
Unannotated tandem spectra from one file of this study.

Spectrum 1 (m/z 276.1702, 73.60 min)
> <276.1702, 999>
